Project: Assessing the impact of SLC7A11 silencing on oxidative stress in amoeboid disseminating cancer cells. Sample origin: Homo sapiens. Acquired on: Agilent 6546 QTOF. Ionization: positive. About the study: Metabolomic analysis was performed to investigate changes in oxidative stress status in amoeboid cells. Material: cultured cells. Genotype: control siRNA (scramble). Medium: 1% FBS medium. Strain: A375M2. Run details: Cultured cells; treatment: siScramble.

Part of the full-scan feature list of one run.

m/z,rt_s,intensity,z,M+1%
1186.670,766,7.2e3,-,-
1188.657,766,7.1e3,-,-
1186.574,766,7.0e3,-,-
1190.760,766,7.0e3,-,-
218.938,766,5.8e3,-,-
1035.037,766,5.6e3,-,-
1199.246,766,5.3e3,-,-
1191.066,767,8.5e3,-,-
1184.367,767,8.2e3,-,-
1155.466,767,7.8e3,-,-
1184.463,767,7.4e3,-,-
1078.785,767,7.0e3,-,-
1188.558,767,7.0e3,-,-
1460.194,767,6.7e3,-,-
1082.596,767,6.3e3,-,-
1149.825,767,6.1e3,-,-
1076.787,767,6.1e3,-,-
1186.768,767,6.0e3,-,-
1190.669,767,5.1e3,2,126
1195.357,767,5.1e3,-,-
1040.239,767,5.1e3,-,-
1277.670,768,1.1e4,-,-
1138.374,768,9.4e3,-,-
1082.868,768,7.2e3,-,-
1188.863,768,7.2e3,-,-
1188.750,768,7.0e3,-,-
1076.608,768,5.8e3,-,-
1304.661,768,5.8e3,-,-
196.915,769,8.1e3,-,-
1293.554,769,6.4e3,-,-
351.095,770,2.1e4,-,-
1022.827,770,7.3e3,-,-
1135.712,770,7.0e3,-,-
610.802,770,5.7e3,-,-
588.821,771,6.9e3,-,-
1460.486,771,6.5e3,-,-
418.875,771,6.0e3,-,-
1022.246,771,5.9e3,-,-
1042.126,771,5.5e3,-,-
328.160,772,2.2e4,-,-
306.178,772,2.0e4,-,-
257.123,772,1.4e4,-,-
1138.715,772,6.2e3,-,-
1140.364,772,5.3e3,-,-
280.134,773,8.5e3,-,-
296.157,774,1.1e4,-,-
283.112,774,8.9e3,-,-
318.139,774,8.8e3,-,-
1022.514,774,7.8e3,-,-
929.754,774,6.6e3,-,-
1323.519,776,6.2e3,-,-
1138.384,776,6.1e3,-,-
1222.179,777,9.4e3,-,-
1069.415,777,8.8e3,2,97
1222.613,777,8.5e3,-,-
1069.660,778,1.0e4,-,-
1222.467,778,1.0e4,-,-
1222.040,778,9.8e3,-,-
1069.789,778,8.2e3,-,-
1222.480,778,8.1e3,-,-
1425.713,778,6.9e3,-,-
1222.753,778,5.6e3,-,-
1222.331,779,1.1e4,-,-
1069.537,779,8.0e3,2,64
285.323,779,6.8e3,-,-
1222.050,779,6.7e3,-,-
581.167,779,6.5e3,-,-
1135.940,779,6.0e3,-,-
1136.247,779,5.7e3,-,-
1300.166,779,5.2e3,-,-
1136.039,780,1.2e4,-,-
1222.597,780,5.6e3,-,-
359.200,780,5.6e3,-,-
252.154,781,6.9e3,-,-
1135.828,781,6.6e3,-,-
1136.128,781,6.1e3,-,-
1277.796,781,6.0e3,-,-
295.148,781,5.9e3,-,-
1138.483,781,5.5e3,-,-
1022.539,782,7.9e3,-,-
1277.792,783,8.7e3,-,-
158.967,785,5.2e3,-,-
396.893,785,5.2e3,-,-
403.226,786,7.2e3,-,-
523.175,786,6.2e3,-,-
1136.254,786,6.0e3,-,-
1022.325,786,5.5e3,-,-
287.303,787,1.8e4,-,-
356.360,787,1.3e4,-,-
174.056,787,6.3e3,-,-
246.932,788,5.6e3,-,-
147.079,789,1.6e4,-,-
118.927,789,6.2e3,-,-
357.361,789,6.2e3,-,-
1022.235,791,6.3e3,-,-
1278.178,791,5.8e3,-,-
447.253,791,5.5e3,-,-
394.850,792,5.8e3,-,-
118.946,792,5.2e3,-,-
1135.938,793,6.4e3,-,-
396.897,793,6.1e3,-,-
473.214,793,6.0e3,-,-
1278.049,793,5.4e3,-,-
346.256,794,1.4e4,-,-
313.195,794,1.0e4,-,-
604.786,794,5.2e3,-,-
389.248,795,2.2e4,1,24
1277.921,795,6.9e3,-,-
491.278,795,6.4e3,-,-
102.942,795,5.1e3,-,-
1022.632,797,6.9e3,-,-
353.347,797,5.4e3,-,-
1136.263,797,5.2e3,-,-
450.807,798,8.1e3,-,-
1278.026,798,5.3e3,-,-
1136.042,798,5.2e3,-,-
386.372,799,1.1e4,1,34
301.113,799,1.1e4,-,-
190.084,799,5.6e3,-,-
387.149,800,5.7e3,-,-
372.150,801,9.8e3,-,-
524.243,802,6.5e3,-,-
401.210,802,6.2e3,-,-
331.213,802,5.7e3,-,-
221.188,803,8.6e3,-,-
353.313,805,1.5e4,-,-
246.240,805,5.9e3,-,-
338.155,806,1.5e4,-,-
440.858,806,5.6e3,-,-
1136.378,807,5.4e3,-,-
272.105,808,7.2e3,-,-
975.025,808,5.6e3,2,75
240.266,809,1.6e4,-,-
226.251,809,1.5e4,-,-
290.115,809,8.6e3,-,-
379.326,810,7.4e3,-,-
806.045,810,6.1e3,-,-
296.292,811,1.0e4,-,-
340.318,811,8.1e3,-,-
306.178,812,2.4e4,-,-
190.084,812,2.0e4,-,-
633.332,812,1.7e4,-,-
344.134,812,1.4e4,-,-
339.334,812,9.7e3,-,-
235.142,812,5.9e3,-,-
1136.041,812,5.6e3,-,-
310.308,812,5.1e3,-,-
315.175,813,1.1e4,-,-
626.766,813,5.9e3,-,-
566.840,815,6.2e3,-,-
374.902,816,7.0e3,-,-
389.092,816,5.4e3,-,-
160.041,817,1.1e4,-,-
176.069,817,9.2e3,-,-
117.930,817,8.3e3,-,-
301.319,818,1.2e4,-,-
140.949,818,8.1e3,-,-
485.166,819,8.6e3,-,-
375.167,820,9.2e3,-,-
320.157,821,6.1e3,-,-
588.826,822,6.6e3,-,-
461.268,823,7.3e3,-,-
398.129,824,9.7e3,-,-
298.868,825,1.4e4,-,-
311.267,826,6.7e3,-,-
396.890,826,5.2e3,-,-
285.325,827,7.1e3,-,-
503.278,827,5.4e3,-,-
304.297,828,8.2e3,-,-
226.178,832,7.0e3,-,-
198.184,832,5.6e3,-,-
282.890,836,7.7e3,-,-
604.790,836,5.2e3,-,-
632.784,837,5.7e3,-,-
126.935,838,6.6e3,-,-
136.930,838,6.2e3,-,-
1208.598,838,5.6e3,-,-
471.216,839,2.0e4,1,32
424.108,839,1.4e4,-,-
471.179,839,9.5e3,-,-
1208.733,839,8.1e3,-,-
1209.031,839,5.6e3,-,-
196.916,840,9.2e3,-,-
1208.453,840,7.9e3,-,-
1208.589,840,7.3e3,-,-
1208.877,840,6.3e3,-,-
1409.863,840,5.8e3,-,-
1209.017,840,5.7e3,-,-
1409.845,840,5.2e3,2,86
1208.436,841,5.4e3,-,-
420.208,843,1.3e4,-,-
186.220,845,1.5e4,-,-
341.155,845,6.3e3,-,-
263.123,847,1.4e4,-,-
396.894,847,5.5e3,-,-
396.883,847,5.1e3,-,-
221.188,849,5.1e3,-,-
258.880,850,9.0e3,-,-
462.842,850,5.1e3,-,-
355.329,852,6.4e3,-,-
